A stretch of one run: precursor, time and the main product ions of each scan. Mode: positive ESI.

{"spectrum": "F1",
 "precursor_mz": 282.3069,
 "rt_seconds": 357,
 "peaks": [[93.0681, 781], [151.9103, 990], [175.0429, 1000], [206.8901, 324], [212.9223, 962], [221.8644, 391], [223.1687, 724], [241.9082, 886], [271.9197, 857]]}

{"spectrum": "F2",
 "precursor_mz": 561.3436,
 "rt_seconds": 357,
 "peaks": [[99.0848, 565], [133.1145, 497], [222.1443, 531], [228.0033, 684], [233.0659, 446], [303.8332, 469], [309.2799, 441], [349.1820, 475], [353.1561, 554], [357.0110, 605], [367.2663, 469], [389.8846, 526], [398.8672, 786], [408.7668, 588], [447.2869, 452], [477.5474, 492], [499.9891, 463], [559.3174, 1000]]}

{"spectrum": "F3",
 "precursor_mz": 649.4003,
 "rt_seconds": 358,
 "peaks": [[117.0933, 508], [125.0957, 575], [133.0828, 1000], [133.1053, 575], [175.1094, 665], [304.1819, 514], [309.1671, 486], [390.3726, 771], [396.8550, 592], [400.8359, 514], [453.2325, 581], [458.2691, 514], [468.5516, 575], [541.0530, 564], [553.0343, 564], [589.7885, 648], [636.5924, 564], [647.4249, 777]]}

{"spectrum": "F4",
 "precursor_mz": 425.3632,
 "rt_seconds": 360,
 "peaks": [[222.9212, 69], [256.0931, 16], [298.1218, 72], [307.2581, 45], [313.9886, 75], [321.3233, 19], [322.3100, 1000], [323.3176, 269], [331.3500, 58], [335.1897, 42], [336.9135, 66], [369.2470, 40], [398.3456, 83], [402.1573, 93], [407.1793, 38], [407.3279, 29], [409.2983, 18], [417.4780, 14]]}

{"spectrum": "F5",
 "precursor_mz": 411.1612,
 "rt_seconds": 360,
 "peaks": [[177.0221, 421], [209.1409, 247], [225.1557, 294], [241.1499, 814], [261.1743, 517], [262.1762, 340], [269.1809, 398], [287.1903, 360], [305.1965, 354], [312.0026, 360], [313.2006, 549], [317.1971, 291], [331.2168, 1000], [332.2177, 532], [349.2276, 323], [393.1624, 889], [395.1553, 282], [409.1834, 282]]}

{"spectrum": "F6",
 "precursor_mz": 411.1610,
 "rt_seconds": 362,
 "peaks": [[179.1580, 208], [209.1263, 221], [241.1397, 318], [243.1619, 283], [259.1579, 437], [261.1698, 617], [271.9287, 161], [277.1764, 161], [279.1832, 150], [287.1940, 287], [305.1967, 148], [313.2097, 239], [323.2171, 305], [331.2142, 847], [340.3955, 171], [349.2255, 208], [386.8676, 175], [393.1542, 1000]]}

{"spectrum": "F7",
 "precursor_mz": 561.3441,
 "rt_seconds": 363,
 "peaks": [[89.0559, 921], [117.0894, 640], [237.1611, 728], [259.1697, 605], [320.0003, 964], [327.2339, 631], [346.2024, 1000], [349.2052, 710], [351.8292, 570], [374.1677, 675], [387.2519, 763], [389.3832, 605], [396.8388, 859], [399.1837, 790], [409.0429, 964], [429.2827, 693], [540.5299, 947], [558.3081, 859]]}

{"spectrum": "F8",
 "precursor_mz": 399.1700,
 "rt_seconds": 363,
 "peaks": [[115.0660, 438], [157.0852, 443], [203.0190, 455], [241.0832, 398], [241.9190, 693], [262.9190, 551], [283.2649, 716], [289.0979, 671], [296.2930, 1000], [297.2980, 511], [308.2900, 426], [309.1854, 534], [310.9081, 574], [311.1952, 438], [317.8193, 540], [355.2096, 398], [389.2162, 420], [397.1672, 403]]}

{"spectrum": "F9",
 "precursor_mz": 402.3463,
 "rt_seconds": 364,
 "peaks": [[95.0826, 13], [141.0602, 15], [163.1521, 13], [189.0425, 18], [237.1205, 11], [271.8363, 15], [281.2668, 10], [283.2621, 1000], [284.2650, 150], [285.2625, 12], [369.8665, 12], [384.2649, 11], [400.1809, 11]]}

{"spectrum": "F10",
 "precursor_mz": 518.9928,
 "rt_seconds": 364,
 "peaks": [[153.1262, 219], [161.1104, 168], [181.0815, 168], [215.9668, 200], [245.9525, 173], [247.1637, 168], [247.9305, 208], [251.1273, 198], [311.3260, 168], [402.4031, 171], [405.8022, 189], [441.8680, 232], [498.4920, 1000], [507.4951, 981], [508.0060, 190], [509.5072, 185], [516.5048, 181], [517.3969, 232]]}

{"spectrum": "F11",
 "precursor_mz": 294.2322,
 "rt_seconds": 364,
 "peaks": [[179.1449, 1000], [194.9136, 524], [209.0992, 933], [212.9222, 961], [264.9427, 686], [265.1542, 876], [265.9125, 876], [276.9502, 562], [277.2165, 638]]}

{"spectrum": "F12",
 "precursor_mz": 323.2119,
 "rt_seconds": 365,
 "peaks": [[202.1132, 730], [248.9437, 730], [281.1758, 628], [287.1987, 518], [300.9190, 409], [303.1021, 423], [304.1667, 817], [307.1543, 350], [321.2291, 1000], [321.2544, 891]]}

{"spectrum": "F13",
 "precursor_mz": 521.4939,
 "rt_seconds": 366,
 "peaks": [[90.9747, 249], [172.0234, 285], [186.9888, 244], [230.9277, 277], [299.1894, 274], [333.1915, 307], [362.2528, 230], [367.1765, 236], [375.8763, 307], [404.4992, 682], [442.8192, 241], [443.9931, 238], [447.8575, 236], [498.4897, 332], [498.9962, 510], [507.4955, 611], [516.5024, 236], [519.3408, 1000]]}

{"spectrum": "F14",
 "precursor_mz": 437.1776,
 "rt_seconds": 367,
 "peaks": [[119.0868, 344], [237.1555, 292], [239.1152, 259], [244.1777, 298], [261.2051, 265], [269.1820, 288], [278.8567, 295], [310.9125, 295], [318.2113, 384], [331.2162, 488], [338.3602, 265], [347.8624, 295], [357.2257, 292], [375.2372, 1000], [376.2482, 351], [419.1842, 380], [426.1555, 301], [435.1169, 338]]}

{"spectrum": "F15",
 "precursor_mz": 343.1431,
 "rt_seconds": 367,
 "peaks": [[97.0701, 95], [105.0345, 290], [117.0379, 114], [163.0748, 1000], [164.0794, 205], [174.1900, 53], [197.0171, 91], [199.1092, 133], [239.9343, 90], [240.2263, 67], [286.0978, 92], [305.9614, 78], [310.9729, 46], [323.8843, 84], [324.3802, 144], [325.2868, 101], [341.1873, 91], [341.2157, 67]]}

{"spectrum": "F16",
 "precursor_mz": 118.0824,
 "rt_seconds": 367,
 "peaks": [[99.5290, 29], [115.5004, 135], [118.0854, 1000]]}

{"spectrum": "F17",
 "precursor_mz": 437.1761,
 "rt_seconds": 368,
 "peaks": [[225.1494, 211], [243.1625, 518], [261.1691, 561], [262.1771, 363], [276.9998, 262], [287.1898, 270], [288.1933, 283], [305.2014, 221], [331.2228, 264], [341.2680, 342], [358.2338, 258], [365.1475, 490], [375.2411, 1000], [376.2458, 357], [419.1778, 783], [420.1780, 486], [421.2112, 275], [422.2220, 266]]}

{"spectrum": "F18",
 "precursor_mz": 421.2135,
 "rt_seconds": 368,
 "peaks": [[99.0868, 31], [167.0213, 40], [189.0554, 27], [271.1828, 47], [308.3652, 36], [341.2641, 1000], [342.2710, 244], [349.1756, 27], [352.8560, 32], [365.1479, 42], [370.6944, 27], [379.1920, 27], [383.1580, 32], [391.8668, 28], [401.1772, 35], [403.1599, 28], [410.1668, 30], [419.1833, 63]]}

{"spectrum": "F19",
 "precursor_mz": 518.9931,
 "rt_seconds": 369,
 "peaks": [[105.0692, 211], [196.1335, 187], [205.1408, 248], [248.9003, 214], [260.9425, 252], [339.9767, 219], [375.2445, 211], [395.4747, 417], [397.8860, 226], [436.3291, 267], [442.4997, 211], [498.4897, 345], [499.4870, 248], [501.0877, 262], [507.4995, 1000], [507.5758, 245], [515.3707, 328], [518.9869, 214]]}

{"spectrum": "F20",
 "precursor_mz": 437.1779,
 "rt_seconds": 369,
 "peaks": [[222.9734, 233], [243.1604, 312], [258.9896, 289], [259.1548, 201], [261.1726, 407], [287.1879, 281], [341.2636, 385], [354.1780, 195], [357.2431, 258], [361.3139, 187], [365.1447, 342], [375.2404, 482], [376.2435, 198], [383.1571, 436], [401.1695, 235], [419.1743, 1000], [420.1759, 312], [421.2166, 221]]}

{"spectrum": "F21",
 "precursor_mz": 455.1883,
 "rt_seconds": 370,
 "peaks": [[159.0103, 115], [225.1499, 139], [259.1559, 94], [261.1752, 92], [287.1882, 158], [314.0087, 126], [357.2480, 104], [373.1959, 199], [375.2413, 215], [410.1653, 95], [412.8746, 160], [413.3114, 95], [416.9915, 124], [419.9316, 173], [437.1829, 1000], [438.1898, 109], [438.2083, 94], [453.1525, 144]]}

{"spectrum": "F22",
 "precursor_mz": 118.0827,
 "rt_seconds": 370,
 "peaks": [[100.0194, 193], [118.0861, 1000]]}

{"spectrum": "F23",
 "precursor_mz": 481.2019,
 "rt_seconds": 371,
 "peaks": [[198.1427, 358], [242.1513, 291], [243.1628, 421], [259.1611, 386], [261.1747, 1000], [269.9261, 457], [287.1881, 473], [305.8694, 358], [357.2303, 402], [361.1878, 394], [375.2379, 626], [399.2446, 307], [401.2606, 846], [419.2677, 961], [420.2718, 819], [438.1959, 350], [454.9080, 331], [473.8050, 311]]}

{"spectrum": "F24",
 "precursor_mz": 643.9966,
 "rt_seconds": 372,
 "peaks": [[171.1060, 528], [177.1085, 1000], [181.0537, 650], [205.1029, 701], [323.2244, 484], [323.3058, 675], [413.0074, 490], [419.9733, 688], [451.4901, 599], [461.2507, 579], [498.8490, 548], [554.8063, 707], [563.7728, 701], [579.3782, 478], [605.3781, 541], [608.9973, 522], [627.7655, 516], [642.3136, 643]]}

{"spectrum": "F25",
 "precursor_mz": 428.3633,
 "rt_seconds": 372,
 "peaks": [[97.0992, 20], [101.0463, 24], [111.0758, 18], [123.1149, 16], [133.1039, 21], [163.1427, 22], [215.8850, 25], [265.1773, 21], [309.2779, 1000], [310.2816, 282], [311.2810, 17], [363.9228, 18], [408.2617, 26], [411.1797, 18], [418.7063, 19], [425.9384, 23], [426.2673, 18], [426.3258, 17]]}

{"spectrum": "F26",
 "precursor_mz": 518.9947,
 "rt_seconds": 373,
 "peaks": [[159.0192, 388], [198.9137, 445], [203.1611, 342], [221.1114, 316], [236.9663, 316], [330.9662, 376], [342.9149, 300], [355.1811, 319], [392.8189, 319], [429.0193, 316], [439.2301, 369], [442.4633, 365], [481.2219, 517], [489.5003, 369], [498.4874, 932], [498.9971, 304], [507.4955, 1000], [516.3366, 319]]}

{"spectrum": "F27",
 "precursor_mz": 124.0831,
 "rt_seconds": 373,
 "peaks": [[124.0864, 1000]]}

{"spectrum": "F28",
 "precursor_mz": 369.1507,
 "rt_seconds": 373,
 "peaks": [[99.0450, 330], [129.0501, 457], [136.9236, 543], [137.8437, 145], [172.9445, 1000], [179.1497, 462], [268.2638, 335], [275.3191, 104], [280.9159, 509], [301.0897, 630], [324.8745, 462], [334.2894, 555], [345.2185, 214], [348.3984, 549], [350.9365, 428], [351.1513, 324], [354.3236, 364], [367.2384, 364]]}

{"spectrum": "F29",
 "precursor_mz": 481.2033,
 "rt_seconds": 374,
 "peaks": [[207.0572, 188], [241.1462, 256], [243.1660, 459], [261.1679, 251], [269.1148, 140], [287.1927, 189], [305.2016, 132], [331.2224, 234], [346.8891, 127], [349.2095, 112], [357.2364, 120], [366.1272, 120], [375.2442, 516], [401.2617, 550], [419.2652, 1000], [420.2637, 173], [463.2464, 117], [478.7923, 122]]}

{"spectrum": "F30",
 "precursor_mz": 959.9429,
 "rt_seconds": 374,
 "peaks": [[146.0968, 813], [246.9265, 596], [282.8479, 515], [309.2769, 621], [375.2429, 621], [435.1946, 308], [445.1747, 394], [489.4742, 434], [519.1550, 374], [526.2361, 414], [641.7010, 465], [660.9973, 434], [680.4941, 379], [687.0719, 399], [806.0798, 434], [898.5076, 353], [901.0070, 515], [957.9883, 1000]]}

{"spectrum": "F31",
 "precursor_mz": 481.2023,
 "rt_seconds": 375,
 "peaks": [[83.0489, 456], [177.1123, 367], [186.0736, 346], [213.0823, 426], [225.1533, 489], [269.9113, 582], [283.2589, 325], [285.1325, 380], [293.8908, 350], [303.1858, 350], [348.8623, 435], [375.2420, 958], [401.2593, 1000], [402.0657, 346], [419.2587, 468], [420.2762, 536], [431.1600, 401], [449.4335, 376]]}

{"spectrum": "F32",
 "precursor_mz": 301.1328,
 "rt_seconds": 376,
 "peaks": [[118.0068, 752], [171.9556, 179], [202.1351, 1000], [211.1279, 154], [265.1323, 410], [281.9164, 641], [285.1697, 538]]}

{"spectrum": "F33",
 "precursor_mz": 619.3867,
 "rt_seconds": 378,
 "peaks": [[124.0756, 241], [226.9827, 185], [229.9128, 215], [289.9981, 193], [294.9879, 227], [331.9605, 309], [420.8424, 203], [434.2736, 189], [442.9023, 233], [467.0131, 183], [475.9985, 377], [477.9796, 255], [483.8803, 203], [493.0560, 181], [528.7802, 181], [540.0201, 371], [566.8627, 203], [617.3611, 1000]]}

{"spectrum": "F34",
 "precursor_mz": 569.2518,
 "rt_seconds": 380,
 "peaks": [[93.0716, 355], [103.0748, 298], [177.1051, 410], [207.0544, 421], [233.0663, 650], [243.1760, 327], [254.1458, 298], [277.0942, 622], [313.2048, 304], [321.1224, 453], [322.0996, 398], [331.2248, 653], [375.2426, 327], [377.4205, 307], [445.2898, 931], [489.3098, 1000], [567.1170, 338], [567.2234, 424]]}

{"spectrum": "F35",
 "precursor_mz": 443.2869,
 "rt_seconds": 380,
 "peaks": [[81.0691, 725], [127.0724, 492], [199.1132, 742], [207.2141, 775], [233.1773, 759], [256.1149, 734], [270.9091, 750], [275.1729, 533], [280.1526, 909], [365.8649, 450], [369.1068, 417], [369.8681, 550], [398.8325, 442], [403.2352, 692], [419.1732, 1000], [421.1594, 458], [424.2508, 709], [440.3687, 767]]}

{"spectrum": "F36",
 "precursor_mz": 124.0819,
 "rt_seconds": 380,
 "peaks": [[123.0531, 231], [123.0904, 115], [124.0861, 1000]]}

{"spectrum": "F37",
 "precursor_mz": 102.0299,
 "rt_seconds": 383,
 "peaks": [[88.0219, 1000], [97.0319, 305]]}

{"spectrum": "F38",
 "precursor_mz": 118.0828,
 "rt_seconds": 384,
 "peaks": [[82.0122, 187], [118.0838, 1000]]}

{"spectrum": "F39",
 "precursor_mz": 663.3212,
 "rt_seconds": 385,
 "peaks": [[107.0674, 366], [124.0790, 352], [133.0875, 568], [145.1236, 304], [184.0712, 527], [278.2085, 304], [320.1790, 425], [349.1710, 311], [352.2487, 304], [355.2240, 476], [399.2531, 322], [459.2401, 429], [478.1646, 344], [543.3831, 1000], [555.7607, 348], [583.4438, 432], [585.4667, 729], [660.9863, 359]]}

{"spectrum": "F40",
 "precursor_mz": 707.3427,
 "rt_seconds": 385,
 "peaks": [[149.1262, 297], [153.1309, 258], [247.1759, 276], [269.9633, 221], [277.0983, 300], [301.1653, 252], [350.2421, 297], [370.7923, 221], [376.2050, 248], [416.2337, 224], [525.7886, 224], [527.7864, 306], [553.3167, 239], [587.4058, 1000], [588.4210, 233], [606.4330, 230], [652.8752, 367], [686.3829, 236]]}

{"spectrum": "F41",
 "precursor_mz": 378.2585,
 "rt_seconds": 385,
 "peaks": [[97.1003, 135], [121.1007, 106], [140.0374, 1000], [141.0402, 252], [166.0529, 141], [182.8807, 155], [240.0827, 89], [253.0804, 130], [267.1630, 108], [285.1689, 111], [291.2144, 104], [294.8735, 128], [299.8911, 135], [314.8813, 109], [318.1121, 143], [322.2072, 109], [326.2023, 96], [340.3880, 199]]}

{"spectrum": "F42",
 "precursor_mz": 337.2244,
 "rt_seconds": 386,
 "peaks": [[121.0676, 589], [123.1140, 470], [200.0604, 405], [210.2678, 107], [235.0872, 321], [242.0010, 1000], [248.9556, 589], [253.0628, 619], [291.1093, 71], [295.1848, 583], [328.9219, 298], [335.2655, 345]]}

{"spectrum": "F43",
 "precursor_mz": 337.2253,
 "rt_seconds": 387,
 "peaks": [[109.0969, 970], [111.0007, 949], [176.9834, 184], [235.0865, 653], [240.9586, 510], [245.1504, 520], [266.9484, 449], [277.1644, 602], [279.8811, 1000], [300.2745, 653], [326.8495, 520], [327.6761, 224], [328.3641, 286], [329.3358, 204], [335.1232, 643], [335.1806, 429], [335.2930, 551]]}

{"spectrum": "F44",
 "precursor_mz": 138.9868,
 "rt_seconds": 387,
 "peaks": [[84.9618, 262], [102.9697, 1000], [120.9781, 414], [121.9802, 135]]}

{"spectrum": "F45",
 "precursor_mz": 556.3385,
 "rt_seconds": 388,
 "peaks": [[118.0934, 494], [133.0858, 774], [166.0928, 713], [177.1175, 628], [193.0103, 659], [221.1381, 793], [229.1379, 494], [383.2643, 482], [439.8701, 518], [466.8693, 585], [467.8169, 610], [470.1153, 622], [525.2854, 585], [545.3477, 811], [553.3320, 1000], [553.8499, 665], [553.8834, 659], [554.3480, 689]]}

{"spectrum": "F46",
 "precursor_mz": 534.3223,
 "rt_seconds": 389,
 "peaks": [[147.0958, 358], [177.1074, 358], [227.1979, 1000], [294.9429, 307], [377.2157, 449], [404.7909, 347], [426.8943, 323], [444.2151, 453], [456.8372, 343], [459.7640, 508], [464.8318, 386], [488.8236, 453], [509.2398, 386], [524.8469, 319], [531.3274, 811], [531.3795, 583], [532.3680, 622], [532.4391, 327]]}

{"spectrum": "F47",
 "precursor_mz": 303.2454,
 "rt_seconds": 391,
 "peaks": [[85.1054, 110], [109.0960, 48], [127.1417, 117], [137.1292, 187], [195.0826, 90], [211.2082, 427], [229.2270, 178], [233.0292, 111], [247.2293, 131], [267.1638, 84], [281.9486, 100], [282.9166, 83], [284.1658, 60], [285.2408, 1000], [286.2516, 175], [286.2811, 91], [287.7232, 24], [301.1654, 361]]}

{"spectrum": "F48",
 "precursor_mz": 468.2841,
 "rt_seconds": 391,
 "peaks": [[177.1162, 1000], [198.0889, 688], [205.1192, 837], [276.8293, 518], [324.1521, 490], [361.8818, 681], [370.8018, 511], [373.2231, 695], [386.8757, 482], [397.2733, 518], [446.3347, 589], [448.8579, 596], [451.2906, 568], [451.3526, 461], [457.2952, 582], [464.2565, 568], [465.7881, 731], [466.2986, 731]]}

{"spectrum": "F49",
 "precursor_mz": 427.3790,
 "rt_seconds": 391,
 "peaks": [[124.0382, 59], [173.2186, 83], [215.1782, 64], [232.1232, 94], [236.0988, 107], [296.1828, 83], [305.8710, 67], [323.9941, 61], [324.3255, 1000], [325.2386, 78], [325.3281, 96], [326.3289, 91], [354.2605, 63], [364.9324, 55], [368.8760, 57], [369.0422, 95], [425.2711, 62], [427.3853, 232]]}

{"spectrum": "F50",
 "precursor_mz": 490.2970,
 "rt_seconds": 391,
 "peaks": [[131.0751, 382], [148.1212, 387], [173.1320, 307], [175.0930, 481], [227.2269, 311], [261.2224, 358], [283.1636, 689], [284.8578, 420], [290.8901, 363], [293.1020, 349], [301.1650, 1000], [374.0035, 453], [384.9481, 476], [456.1612, 340], [460.8411, 311], [477.2151, 514], [487.3726, 754], [487.7992, 292]]}

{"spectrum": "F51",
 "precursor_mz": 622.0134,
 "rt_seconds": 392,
 "peaks": [[127.0736, 132], [167.9396, 141], [201.9919, 142], [221.1376, 144], [241.9446, 160], [250.9132, 161], [265.9544, 204], [274.9251, 142], [284.2728, 204], [290.9386, 195], [301.0089, 142], [349.1807, 155], [355.2261, 145], [415.9720, 148], [540.0045, 405], [587.3300, 142], [619.4376, 1000], [620.4410, 730]]}

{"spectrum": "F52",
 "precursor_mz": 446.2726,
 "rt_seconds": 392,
 "peaks": [[221.0651, 279], [227.1434, 454], [241.0065, 217], [256.0904, 229], [261.1093, 350], [275.9275, 238], [304.1830, 317], [317.9280, 279], [360.3899, 500], [401.0888, 408], [405.3563, 300], [427.2844, 400], [430.8490, 363], [435.2900, 479], [436.8212, 321], [443.3270, 300], [443.7865, 413], [444.3340, 1000]]}

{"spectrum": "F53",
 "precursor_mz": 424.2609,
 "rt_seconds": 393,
 "peaks": [[85.0643, 642], [163.1073, 515], [189.0371, 880], [219.0523, 590], [244.2020, 724], [298.8746, 500], [316.2303, 612], [317.1145, 590], [321.1936, 560], [324.3145, 552], [324.3395, 880], [338.8869, 508], [345.9591, 463], [350.8803, 493], [386.8810, 1000], [402.9295, 657], [418.2465, 627], [421.7698, 627]]}

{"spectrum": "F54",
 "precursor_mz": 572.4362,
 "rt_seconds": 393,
 "peaks": [[135.1150, 347], [175.1248, 382], [177.1129, 395], [215.1283, 531], [283.2604, 1000], [356.0908, 627], [362.8380, 347], [374.8111, 360], [427.1676, 390], [434.9503, 338], [451.7964, 333], [455.2065, 320], [466.5384, 408], [475.3318, 443], [498.7491, 338], [506.3512, 338], [554.4365, 351], [570.4705, 509]]}

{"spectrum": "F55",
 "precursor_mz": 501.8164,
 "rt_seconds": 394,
 "peaks": [[103.0769, 175], [151.1097, 187], [182.0892, 221], [227.1999, 1000], [228.2030, 343], [296.9160, 166], [313.2080, 149], [329.8848, 200], [339.2133, 206], [360.2809, 173], [397.1727, 147], [403.8553, 198], [423.5024, 192], [431.0196, 171], [490.4929, 177], [494.7169, 192], [499.0216, 181], [499.4915, 187]]}

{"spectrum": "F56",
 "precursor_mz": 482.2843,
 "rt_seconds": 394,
 "peaks": [[103.0731, 136], [111.1043, 55], [133.0751, 63], [183.1712, 56], [203.0944, 64], [227.1981, 1000], [228.2025, 316], [229.1704, 50], [271.2261, 76], [283.1621, 59], [292.8936, 56], [321.1198, 55], [423.2557, 59], [426.1721, 51], [453.2020, 64], [456.2029, 52], [479.2893, 73], [479.7834, 67]]}

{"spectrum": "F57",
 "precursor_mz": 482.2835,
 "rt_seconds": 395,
 "peaks": [[103.0739, 208], [147.1019, 152], [151.9950, 247], [227.2009, 1000], [228.2058, 327], [312.8324, 144], [340.9799, 193], [345.2405, 175], [368.8836, 126], [433.7697, 191], [435.1483, 191], [450.6929, 128], [460.2630, 146], [460.9096, 177], [465.1588, 229], [465.3766, 171], [479.8327, 128], [480.2808, 302]]}

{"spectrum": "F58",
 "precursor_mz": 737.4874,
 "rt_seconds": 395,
 "peaks": [[177.1126, 1000], [251.0367, 459], [283.0187, 393], [283.2515, 415], [284.1834, 557], [351.2044, 454], [369.8849, 454], [477.1416, 442], [498.1559, 383], [589.2831, 623], [598.0107, 546], [641.5075, 415], [641.6320, 492], [677.2383, 798], [688.7170, 415], [729.3896, 470], [734.5573, 481], [735.3712, 519]]}

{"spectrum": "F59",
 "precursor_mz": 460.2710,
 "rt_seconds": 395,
 "peaks": [[134.9989, 77], [181.0772, 66], [183.1750, 78], [184.1812, 155], [227.1978, 1000], [228.2173, 88], [239.1869, 93], [247.1162, 77], [288.1497, 62], [311.8314, 66], [354.7974, 82], [436.7162, 65], [441.3865, 76], [451.2036, 75], [457.2697, 106], [457.3028, 68], [457.8036, 99], [458.2826, 95]]}

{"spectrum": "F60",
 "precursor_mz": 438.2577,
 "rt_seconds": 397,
 "peaks": [[95.0839, 83], [109.1234, 85], [167.0292, 128], [183.1733, 112], [189.1669, 107], [221.1362, 94], [225.1096, 160], [227.1986, 1000], [228.1970, 298], [236.8983, 119], [239.1571, 90], [283.1647, 91], [315.1477, 128], [315.2179, 102], [325.6935, 121], [417.2159, 147], [420.2401, 96], [435.7638, 184]]}

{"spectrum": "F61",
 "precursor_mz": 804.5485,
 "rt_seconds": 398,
 "peaks": [[87.0424, 32], [103.0785, 47], [133.0886, 43], [147.0992, 69], [159.1161, 25], [227.1991, 1000], [228.2039, 194], [242.1539, 27], [310.2774, 27], [319.1263, 29], [415.2615, 41], [486.7646, 36], [509.3117, 27], [564.3770, 27], [605.7640, 24], [677.2350, 24], [692.8219, 40], [769.5295, 29]]}

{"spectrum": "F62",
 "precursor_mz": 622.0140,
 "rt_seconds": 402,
 "peaks": [[147.0836, 272], [177.1083, 547], [184.9731, 262], [245.0844, 275], [288.9434, 282], [289.9457, 406], [331.9521, 247], [352.9427, 292], [393.1895, 255], [393.9801, 406], [434.0687, 359], [477.9802, 428], [488.2285, 247], [540.0012, 324], [541.0236, 344], [560.0174, 257], [619.4350, 1000], [620.4341, 483]]}

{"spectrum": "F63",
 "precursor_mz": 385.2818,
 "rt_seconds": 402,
 "peaks": [[95.0875, 1000], [152.1648, 138], [225.9164, 108], [235.0499, 631], [235.2030, 423], [257.0690, 546], [305.0138, 369], [322.8546, 400], [345.1537, 608], [360.2631, 277], [370.8656, 508], [377.7017, 100], [383.1888, 292], [383.3091, 508]]}

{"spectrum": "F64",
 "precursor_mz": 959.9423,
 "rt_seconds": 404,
 "peaks": [[179.1394, 744], [240.9181, 637], [253.0803, 620], [267.0258, 620], [272.0464, 637], [309.2805, 694], [339.2460, 637], [378.1125, 645], [438.6935, 694], [470.2281, 661], [663.0603, 777], [736.0998, 620], [747.3276, 1000], [763.1773, 678], [763.4200, 645], [775.7065, 843], [801.3178, 703], [832.9156, 827]]}

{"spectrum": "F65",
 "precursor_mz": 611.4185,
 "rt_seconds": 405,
 "peaks": [[87.0532, 37], [103.0731, 120], [135.1245, 44], [147.0791, 42], [175.1033, 36], [177.1113, 39], [227.1997, 1000], [228.2032, 164], [281.2452, 64], [283.1695, 43], [294.1767, 33], [309.2787, 63], [312.2967, 35], [359.2720, 58], [427.8471, 39], [553.3452, 38], [609.3240, 42], [611.4265, 85]]}

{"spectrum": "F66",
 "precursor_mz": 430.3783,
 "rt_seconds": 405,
 "peaks": [[174.9897, 125], [242.0370, 78], [250.0522, 108], [303.2888, 96], [311.2022, 78], [311.2945, 1000], [311.3416, 111], [312.2986, 139], [313.2991, 78], [342.2340, 98], [347.7142, 104], [369.2919, 78], [370.2909, 108], [387.1476, 110], [411.2065, 77], [411.3198, 103], [417.4718, 114], [423.8905, 112]]}

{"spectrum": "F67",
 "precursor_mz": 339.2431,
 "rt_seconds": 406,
 "peaks": [[98.9680, 719], [168.9839, 526], [200.2388, 1000], [204.1737, 370], [221.0349, 422], [229.0595, 615], [249.0523, 615], [269.0771, 156], [273.1003, 244], [294.9124, 496], [310.8800, 674], [310.9015, 452], [316.3191, 356], [317.0627, 489], [319.2894, 215]]}

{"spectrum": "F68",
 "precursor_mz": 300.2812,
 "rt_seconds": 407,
 "peaks": [[175.9343, 813], [227.2004, 720], [246.0282, 678], [258.1727, 653], [270.0857, 992], [270.9218, 491], [275.9755, 542], [281.2491, 246], [282.2738, 881], [282.2952, 1000], [283.2578, 576], [283.2836, 424], [284.2689, 458], [293.0706, 441], [298.1795, 644], [298.3391, 992]]}

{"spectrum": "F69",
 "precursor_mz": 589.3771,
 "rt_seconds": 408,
 "peaks": [[127.1096, 563], [133.0846, 803], [227.2109, 458], [255.2289, 880], [275.1771, 458], [283.2653, 1000], [351.8253, 711], [357.1840, 634], [427.2718, 479], [437.6997, 774], [454.4275, 570], [466.8478, 493], [498.1728, 486], [507.8507, 500], [573.3915, 479], [576.9728, 796], [578.7342, 662], [579.8306, 704]]}

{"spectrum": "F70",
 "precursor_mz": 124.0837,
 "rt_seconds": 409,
 "peaks": [[105.9600, 99], [124.0863, 1000]]}

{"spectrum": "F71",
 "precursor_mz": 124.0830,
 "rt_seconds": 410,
 "peaks": [[105.0007, 131], [124.0860, 1000]]}

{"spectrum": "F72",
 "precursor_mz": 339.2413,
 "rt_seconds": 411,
 "peaks": [[184.1063, 540], [187.9926, 110], [217.0346, 233], [225.7434, 110], [242.8997, 92], [245.0414, 319], [276.3351, 110], [298.9117, 473], [337.1017, 1000], [337.2408, 540]]}

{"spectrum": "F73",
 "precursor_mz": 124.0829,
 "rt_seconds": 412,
 "peaks": [[124.0379, 132], [124.0867, 1000]]}

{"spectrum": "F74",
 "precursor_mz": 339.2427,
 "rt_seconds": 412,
 "peaks": [[85.0983, 704], [161.0596, 878], [161.0967, 606], [205.9259, 212], [227.0617, 1000], [228.8786, 432], [229.1918, 288], [261.1143, 780], [295.1926, 568], [303.9709, 341], [317.9292, 667], [337.0977, 394]]}

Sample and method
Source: Homo sapiens
Instrument: maXis
Preparation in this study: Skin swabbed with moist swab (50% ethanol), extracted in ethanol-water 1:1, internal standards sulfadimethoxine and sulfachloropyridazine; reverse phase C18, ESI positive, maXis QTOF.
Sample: extract: ethanol-water 1:1; method: C18 reverse phase, ESI positive, maXis; material: facial skin swab; clinical group: healthy
Project: Shiseido skin samples
Accession: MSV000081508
